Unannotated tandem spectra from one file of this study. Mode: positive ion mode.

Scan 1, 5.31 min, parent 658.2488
strong (>30%): 128.143 583.162 584.165 585.159 586.162 656.251
medium (5-30%): 129.147 336.182 587.158
weak (<5%): 160.074 337.185

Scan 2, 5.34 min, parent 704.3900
strong (>30%): 262.143
medium (5-30%): 263.147

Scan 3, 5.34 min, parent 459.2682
strong (>30%): 429.227 457.155
medium (5-30%): 426.240

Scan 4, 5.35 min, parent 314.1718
strong (>30%): 230.115
medium (5-30%): 92.039 112.073 128.953 136.864 144.927 151.995 158.963 231.118 274.179
weak (<5%): 142.913

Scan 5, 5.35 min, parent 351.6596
strong (>30%): 263.092
medium (5-30%): 264.095

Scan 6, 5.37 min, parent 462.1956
strong (>30%): 290.149
medium (5-30%): 291.153
weak (<5%): 272.139

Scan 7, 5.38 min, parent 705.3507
strong (>30%): 676.311 677.318
medium (5-30%): 178.232 678.318
weak (<5%): 89.042 91.937 100.974 111.081 112.896 138.959 154.197 164.024 178.199 208.923 236.973 242.830 262.036 264.083 272.178 310.327 310.865 346.215 375.885 380.039 439.841 444.012 462.712 494.435 499.650 506.205 514.519 550.396 608.674 628.632 639.221 641.457

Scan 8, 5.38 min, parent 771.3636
strong (>30%): 386.185
medium (5-30%): 369.159 387.188 388.182
weak (<5%): 289.096

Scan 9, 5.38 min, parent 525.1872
strong (>30%): 203.081
medium (5-30%): 204.084

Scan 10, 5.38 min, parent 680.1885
strong (>30%): 469.181 544.213 545.216
medium (5-30%): 470.184
weak (<5%): 158.964 546.219

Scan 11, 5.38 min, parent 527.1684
strong (>30%): 275.078
medium (5-30%): 276.082

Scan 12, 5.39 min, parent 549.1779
strong (>30%): 286.083
medium (5-30%): 287.087

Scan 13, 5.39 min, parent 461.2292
strong (>30%): 373.165
medium (5-30%): 374.168
weak (<5%): 190.912 375.171

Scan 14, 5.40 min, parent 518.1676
strong (>30%): 414.126
medium (5-30%): 103.032 415.129
weak (<5%): 399.152 416.127 428.142 439.121 441.137

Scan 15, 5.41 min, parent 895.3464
strong (>30%): 430.142 447.169
medium (5-30%): 416.151 431.146 432.140 448.173 449.166 569.230
weak (<5%): 399.125 417.154 418.148 433.143 450.170 570.233 571.228

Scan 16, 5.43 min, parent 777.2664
strong (>30%): 135.044 649.207 650.211 655.229 656.232
medium (5-30%): 268.108 388.128 389.131 515.171 516.177 522.165 523.167 528.178 529.183 533.194 637.206 642.222 651.218 655.291 657.237 689.201
weak (<5%): 136.047 144.927 255.064 273.086 527.171 567.167 568.168 627.233 638.210 641.212 643.227 649.145 656.636 690.205 761.461

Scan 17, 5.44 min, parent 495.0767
strong (>30%): 325.013 370.071
medium (5-30%): 323.015 324.018 326.016 368.073 369.076 371.074
weak (<5%): 326.044

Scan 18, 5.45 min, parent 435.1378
strong (>30%): 113.071
weak (<5%): 114.071 323.074

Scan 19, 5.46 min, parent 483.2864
strong (>30%): 383.186
medium (5-30%): 181.170 384.189
weak (<5%): 385.193

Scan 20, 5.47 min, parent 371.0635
strong (>30%): 169.005 171.002
medium (5-30%): 170.013 172.005 261.049 304.073 305.076 306.070
weak (<5%): 134.096 167.020 260.055 289.077 290.075 307.074

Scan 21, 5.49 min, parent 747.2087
strong (>30%): 385.099
medium (5-30%): 386.102

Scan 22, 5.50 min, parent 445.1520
strong (>30%): 96.866 105.946 128.953 144.927 156.850 188.066 230.823 300.163 306.233 357.948 410.058 417.196

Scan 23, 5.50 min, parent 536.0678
strong (>30%): 128.953 281.051 299.061 415.035
medium (5-30%): 112.895 119.033 149.044 178.230 180.894 190.911 300.062 316.271 354.194 495.223 503.104 508.070
weak (<5%): 91.977 96.922 171.841 188.922 191.982 212.935 304.054

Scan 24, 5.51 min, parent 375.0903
strong (>30%): 123.024
medium (5-30%): 124.027

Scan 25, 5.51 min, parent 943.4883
strong (>30%): 454.259
medium (5-30%): 455.262
weak (<5%): 383.186 456.265

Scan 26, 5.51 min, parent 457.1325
strong (>30%): 441.137
medium (5-30%): 269.092

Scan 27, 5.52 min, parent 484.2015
strong (>30%): 379.200 441.160
medium (5-30%): 128.954 144.928 334.166 348.183 364.176 380.204 442.162 481.081
weak (<5%): 134.930 161.076 166.848 278.257 348.843 364.906

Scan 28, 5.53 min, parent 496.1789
strong (>30%): 397.110 478.168 479.171
medium (5-30%): 100.075 217.110 379.100 398.113 480.169
weak (<5%): 82.065 380.103 399.111

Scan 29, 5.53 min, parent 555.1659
strong (>30%): 472.127
medium (5-30%): 310.153 417.085 456.096 471.132 473.130
weak (<5%): 323.161 324.166 337.175 350.184 377.195 378.202 391.069 402.203 416.089 418.088 457.102 470.129 473.239 474.133 474.246

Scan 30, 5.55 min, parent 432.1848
strong (>30%): 242.128
medium (5-30%): 243.132
weak (<5%): 158.964 244.140

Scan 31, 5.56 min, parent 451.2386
strong (>30%): 310.085 433.109
medium (5-30%): 101.107 311.088 434.112
weak (<5%): 97.076 98.084 99.091 292.075 326.184

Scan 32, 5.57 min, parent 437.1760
strong (>30%): 128.953 144.927 160.901 164.925 380.874
medium (5-30%): 82.936 123.940 133.086 146.925 165.987 239.148 244.932 300.895 303.154 316.188 340.881 377.267 398.844 434.504 435.494
weak (<5%): 80.948 81.020 89.060 92.088 96.991 107.086 107.136 136.054 158.964 191.022 238.918 250.980 261.108 317.189 398.076

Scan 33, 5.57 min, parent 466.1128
strong (>30%): 146.071 310.085 429.133 431.131
medium (5-30%): 147.071 284.070 286.067 311.095 312.082 320.046 321.049 322.043 412.107 413.110 414.104 430.136 432.133
weak (<5%): 285.073 323.046 348.059 450.081

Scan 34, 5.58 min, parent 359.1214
strong (>30%): 134.097 357.127
medium (5-30%): 135.102

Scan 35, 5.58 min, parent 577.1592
strong (>30%): 299.066 300.072
medium (5-30%): 282.063 301.076
weak (<5%): 170.021 283.069 298.058

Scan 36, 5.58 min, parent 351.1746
strong (>30%): 157.076
medium (5-30%): 158.076 199.097
weak (<5%): 101.060 225.077

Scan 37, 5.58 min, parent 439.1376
strong (>30%): 128.953
medium (5-30%): 101.059 144.927 160.901 303.154 355.121 356.854 357.134 380.874 398.018 398.843 436.443
weak (<5%): 109.910 239.148 244.933 250.097 304.921 356.127 416.028

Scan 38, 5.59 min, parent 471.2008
strong (>30%): 388.127
medium (5-30%): 158.964 389.130 390.127

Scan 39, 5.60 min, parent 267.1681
strong (>30%): 195.092 196.095
medium (5-30%): 197.099 209.108 210.111
weak (<5%): 224.127 236.127 265.153

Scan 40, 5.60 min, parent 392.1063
strong (>30%): 314.126 315.135
medium (5-30%): 313.121 316.139
weak (<5%): 299.101
